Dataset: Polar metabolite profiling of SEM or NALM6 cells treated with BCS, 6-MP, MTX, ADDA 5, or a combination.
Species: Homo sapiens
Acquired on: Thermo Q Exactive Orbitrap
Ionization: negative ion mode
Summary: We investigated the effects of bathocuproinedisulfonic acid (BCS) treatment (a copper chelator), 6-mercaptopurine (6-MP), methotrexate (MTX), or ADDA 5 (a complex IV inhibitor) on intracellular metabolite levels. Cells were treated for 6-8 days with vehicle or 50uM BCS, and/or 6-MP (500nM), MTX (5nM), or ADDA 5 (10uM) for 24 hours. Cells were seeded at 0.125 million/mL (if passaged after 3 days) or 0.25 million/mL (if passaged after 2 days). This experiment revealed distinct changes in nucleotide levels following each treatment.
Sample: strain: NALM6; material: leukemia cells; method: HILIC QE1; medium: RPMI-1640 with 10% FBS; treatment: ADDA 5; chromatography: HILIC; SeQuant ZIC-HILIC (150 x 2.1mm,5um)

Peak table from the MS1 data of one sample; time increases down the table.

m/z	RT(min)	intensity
395.941	4.74	1.3e6
154.994	4.74	1.2e6
150.002	4.74	1.1e6
108.975	4.74	8.0e5
125.002	4.74	7.5e5
262.979	4.74	7.2e5
202.005	4.74	6.9e5
258.024	4.74	5.9e5
812.921	4.77	3.5e6
274.001	4.77	2.5e6
255.234	4.77	1.8e6
154.005	4.77	1.7e6
122.025	4.77	1.2e6
183.000	4.77	9.8e5
322.981	4.77	8.4e5
140.990	4.77	8.3e5
259.018	4.77	7.6e5
80.965	4.77	7.5e5
394.877	4.77	7.1e5
295.988	4.77	5.5e5
291.975	4.77	5.4e5
257.948	4.77	5.3e5
384.962	4.77	4.9e5
137.105	4.79	6.5e6
123.015	4.79	3.3e6
257.870	4.79	8.8e5
594.979	4.81	2.8e6
758.967	4.82	6.0e6
586.994	4.82	5.7e6
347.043	4.82	5.4e6
277.944	4.82	5.1e6
167.994	4.82	4.8e6
426.938	4.82	3.9e6
351.012	4.82	3.7e6
410.961	4.82	3.0e6
350.010	4.82	2.9e6
111.009	4.82	2.7e6
261.967	4.82	2.6e6
94.981	4.82	2.5e6
416.948	4.82	2.5e6
229.977	4.82	2.5e6
101.025	4.82	2.3e6
391.034	4.82	2.3e6
379.979	4.82	2.2e6
380.987	4.82	2.2e6
185.987	4.82	2.0e6
85.030	4.82	1.7e6
183.971	4.82	1.5e6
306.020	4.82	1.5e6
99.009	4.82	1.5e6
378.971	4.82	1.4e6
366.971	4.82	1.2e6
277.990	4.82	1.2e6
261.062	4.82	1.1e6
593.982	4.82	1.1e6
348.996	4.82	9.9e5
293.176	4.82	9.7e5
168.013	4.82	9.6e5
169.026	4.82	9.3e5
144.030	4.82	8.9e5
346.047	4.82	8.2e5
161.036	4.82	7.7e5
263.998	4.82	7.5e5
175.025	4.82	7.5e5
321.002	4.82	7.3e5
390.038	4.82	7.3e5
294.994	4.82	7.2e5
395.023	4.82	6.9e5
366.987	4.82	6.5e5
167.989	4.82	6.3e5
183.988	4.82	6.0e5
244.008	4.82	6.0e5
233.972	4.82	5.5e5
306.962	4.82	5.4e5
259.046	4.82	5.4e5
593.960	4.82	4.5e5
383.968	4.82	4.4e5
256.237	4.82	4.2e5
395.045	4.82	4.1e5
275.996	4.82	4.1e5
291.994	4.82	4.1e5
251.998	4.82	4.0e5
506.982	4.82	3.9e5
272.003	4.84	4.2e6
367.007	4.84	2.0e6
123.009	4.84	1.6e6
106.041	4.84	1.3e6
200.998	4.84	9.0e5
125.047	4.84	7.7e5
152.035	4.84	6.7e5
283.265	4.84	6.2e5
242.176	4.84	5.4e5
289.038	4.84	5.4e5
373.023	4.84	4.5e5
74.025	4.90	5.3e5
108.022	4.92	4.3e5
350.976	4.95	6.2e6
233.031	4.95	4.9e6
273.977	4.95	3.0e6
275.980	4.95	3.0e6
303.975	4.95	2.2e6
232.974	4.95	1.9e6
233.982	4.95	1.2e6
231.990	4.95	9.9e5
261.981	4.95	9.8e5
245.982	4.95	8.9e5
212.075	4.95	5.0e5
272.003	5.00	1.5e6
228.013	5.03	6.1e6
106.996	5.03	5.9e6
123.999	5.03	5.5e6
229.987	5.03	5.3e6
212.057	5.03	5.0e6
260.993	5.03	4.8e6
233.031	5.03	4.2e6
426.938	5.03	3.2e6
391.034	5.03	2.9e6
350.010	5.03	2.8e6
586.993	5.03	2.8e6
379.979	5.03	2.8e6
347.043	5.03	2.0e6
378.971	5.03	1.9e6
382.966	5.03	1.6e6
306.020	5.03	1.5e6
373.022	5.03	1.5e6
380.987	5.03	1.3e6
289.038	5.03	1.2e6
316.040	5.03	1.2e6
416.947	5.03	1.1e6
245.016	5.03	1.0e6
274.000	5.03	1.0e6
366.987	5.03	1.0e6
305.052	5.03	9.4e5
398.957	5.03	9.1e5
261.010	5.03	9.1e5
367.007	5.03	8.8e5
246.024	5.03	8.6e5
227.005	5.03	6.6e5
383.977	5.03	6.5e5
390.038	5.03	6.1e5
196.979	5.03	6.0e5
277.996	5.03	6.0e5
474.960	5.03	5.6e5
348.996	5.03	5.3e5
321.986	5.03	5.2e5
428.933	5.03	4.8e5
372.972	5.03	4.3e5
553.005	5.03	4.1e5
272.003	5.11	3.1e6
351.012	5.11	1.8e6
367.007	5.11	1.4e6
625.950	5.13	4.7e6
350.976	5.13	3.7e6
229.987	5.13	3.5e6
245.972	5.13	3.1e6
277.944	5.13	3.1e6
410.961	5.13	2.4e6
275.980	5.13	2.2e6
303.975	5.13	2.2e6
273.977	5.13	2.1e6
641.945	5.13	2.0e6
232.974	5.13	9.3e5
261.982	5.13	8.4e5
416.948	5.13	8.0e5
233.982	5.13	7.9e5
245.982	5.13	7.0e5
229.977	5.13	6.5e5
426.955	5.13	6.5e5
242.982	5.13	5.1e5
227.005	5.13	4.1e5
106.041	5.14	7.6e5
336.021	5.16	1.2e6
337.013	5.16	6.7e5
175.025	5.16	4.3e5
138.002	5.19	4.8e6
167.994	5.19	4.1e6
106.996	5.19	4.0e6
123.999	5.19	3.2e6
212.057	5.19	2.4e6
144.997	5.19	6.5e5
98.743	5.19	5.2e5
793.939	5.19	4.9e5
107.992	5.19	4.6e5
269.040	5.21	5.9e6
276.988	5.21	3.9e6
260.993	5.21	2.9e6
586.994	5.21	2.5e6
391.034	5.21	2.3e6
350.010	5.21	2.0e6
426.938	5.21	1.8e6
379.979	5.21	1.5e6
378.971	5.21	1.3e6
382.966	5.21	1.2e6
316.040	5.21	1.0e6
306.020	5.21	9.9e5
289.038	5.21	9.9e5
474.959	5.21	9.6e5
641.945	5.21	9.4e5
555.021	5.21	8.1e5
245.016	5.21	7.2e5
261.010	5.21	6.5e5
390.038	5.21	5.8e5
593.980	5.21	5.5e5
246.024	5.22	1.1e6
373.023	5.22	9.7e5
398.957	5.22	5.6e5
276.988	5.30	5.6e6
229.987	5.30	4.1e6
350.976	5.30	3.8e6
426.938	5.30	3.4e6
350.010	5.30	3.4e6
260.993	5.30	3.1e6
381.982	5.30	2.7e6
229.977	5.30	2.6e6
382.966	5.30	2.3e6
410.961	5.30	2.3e6
379.979	5.30	2.3e6
625.950	5.30	2.2e6
316.040	5.30	2.2e6
277.944	5.30	2.0e6
351.012	5.30	2.0e6
380.987	5.30	1.9e6
378.971	5.30	1.8e6
306.020	5.30	1.5e6
275.980	5.30	1.5e6
273.977	5.30	1.4e6
303.975	5.30	1.4e6
261.967	5.30	1.4e6
416.948	5.30	1.3e6
185.987	5.30	1.3e6
474.959	5.30	1.3e6
641.945	5.30	1.2e6
232.974	5.30	1.1e6
205.987	5.30	1.0e6
201.982	5.30	8.1e5
294.994	5.30	7.8e5
460.962	5.30	7.6e5
233.982	5.30	7.1e5
261.949	5.30	6.6e5
293.176	5.30	6.5e5
233.972	5.30	6.3e5
365.976	5.30	6.3e5
398.957	5.30	6.3e5
242.176	5.30	6.1e5
140.982	5.30	5.7e5
426.955	5.30	5.3e5
242.982	5.30	5.1e5
476.955	5.30	4.6e5
277.961	5.30	4.4e5
343.967	5.30	4.2e5
284.846	5.30	4.1e5
347.043	5.30	4.1e5
378.988	5.30	4.0e5
197.003	5.30	4.0e5
245.016	5.32	1.2e6
283.265	5.32	4.9e5
227.005	5.32	4.0e5
138.020	5.33	6.4e6
138.002	5.33	6.3e6
110.991	5.33	4.9e6
112.954	5.33	3.2e6
99.009	5.33	2.4e6
126.986	5.33	1.7e6
136.041	5.33	1.7e6
122.991	5.33	1.6e6
154.981	5.33	1.3e6
255.233	5.33	1.2e6
229.016	5.33	1.2e6
812.921	5.33	1.1e6
161.036	5.33	7.7e5
214.072	5.33	7.7e5
261.981	5.33	6.9e5
321.002	5.33	6.6e5
106.041	5.33	6.5e5
245.982	5.33	5.4e5
169.026	5.33	5.3e5
199.010	5.33	4.6e5
134.047	5.33	4.5e5
230.009	5.35	4.7e5
199.991	5.35	4.3e5
121.030	5.35	4.0e5
153.031	5.35	3.9e5
289.038	5.38	2.5e6
586.993	5.38	2.4e6
277.009	5.38	2.0e6
373.023	5.38	1.7e6
226.997	5.38	1.5e6
83.025	5.38	1.1e6
302.986	5.38	1.0e6
319.004	5.38	8.4e5
284.975	5.38	8.3e5
337.013	5.38	8.3e5
141.020	5.38	6.6e5
144.030	5.38	6.2e5
288.041	5.38	5.6e5
377.055	5.38	5.3e5
398.968	5.38	5.1e5
372.026	5.38	4.8e5
214.010	5.38	4.6e5
112.988	5.41	6.1e6
272.003	5.41	3.8e6
276.988	5.46	4.3e6
350.010	5.46	3.1e6
289.038	5.46	2.9e6
260.993	5.46	2.6e6
365.994	5.46	2.0e6
246.024	5.46	1.3e6
261.010	5.46	1.3e6
336.021	5.46	1.2e6
261.967	5.46	8.3e5
337.013	5.46	7.2e5
378.988	5.46	4.2e5
259.046	5.46	4.1e5
85.030	5.49	5.8e6
351.012	5.49	1.7e6
136.041	5.49	9.8e5
349.014	5.49	8.6e5
273.006	5.49	6.0e5
278.013	5.49	5.7e5
780.949	5.49	5.3e5
139.023	5.49	4.7e5
233.972	5.49	4.5e5
214.010	5.49	4.1e5
390.038	5.51	5.3e6
87.009	5.51	4.2e6
373.023	5.51	2.1e6
363.038	5.51	1.7e6
245.016	5.51	1.6e6
170.010	5.51	1.6e6
305.052	5.51	1.2e6
393.038	5.51	8.1e5
277.019	5.51	6.8e5
275.041	5.51	5.8e5
362.042	5.51	5.5e5
102.020	5.54	4.4e6
144.002	5.54	2.8e6
365.037	5.54	2.5e6
229.977	5.54	1.7e6
277.944	5.54	1.3e6
410.961	5.54	1.3e6
319.004	5.54	8.3e5
422.005	5.54	7.0e5
428.933	5.54	5.6e5
261.949	5.54	4.4e5
217.035	5.54	4.4e5
274.998	5.54	4.0e5
207.015	5.54	4.0e5
216.015	5.57	2.2e6
390.038	5.65	6.0e6
138.020	5.65	6.0e6
277.944	5.65	5.5e6
586.993	5.65	5.2e6
154.999	5.65	4.7e6
410.961	5.65	4.5e6
350.976	5.65	4.5e6
426.938	5.65	4.3e6
135.030	5.65	4.1e6
175.025	5.65	4.1e6
276.988	5.65	4.1e6
272.003	5.65	4.1e6
392.037	5.65	3.5e6
83.014	5.65	3.4e6
229.987	5.65	3.4e6
364.053	5.65	3.3e6
172.025	5.65	2.8e6
260.993	5.65	2.7e6
625.950	5.65	2.6e6
330.047	5.65	2.5e6
209.031	5.65	2.4e6
229.977	5.65	2.3e6
115.004	5.65	2.2e6
261.949	5.65	2.2e6
408.047	5.65	2.1e6
380.987	5.65	1.6e6
401.058	5.65	1.5e6
348.030	5.65	1.5e6
407.028	5.65	1.4e6
229.016	5.65	1.4e6
416.948	5.65	1.3e6
390.050	5.65	1.3e6
422.005	5.65	1.3e6
208.986	5.65	1.3e6
261.967	5.65	1.2e6
599.021	5.65	1.1e6
403.009	5.65	1.0e6
275.980	5.65	1.0e6
320.063	5.65	8.7e5
365.976	5.65	8.2e5
232.974	5.65	7.7e5
593.980	5.65	7.5e5
425.004	5.65	7.3e5
584.978	5.65	7.2e5
201.982	5.65	7.1e5
73.030	5.65	7.0e5
346.042	5.65	7.0e5
381.032	5.65	6.9e5
254.016	5.65	6.9e5
219.015	5.65	6.8e5
196.979	5.65	6.8e5
302.052	5.65	6.8e5
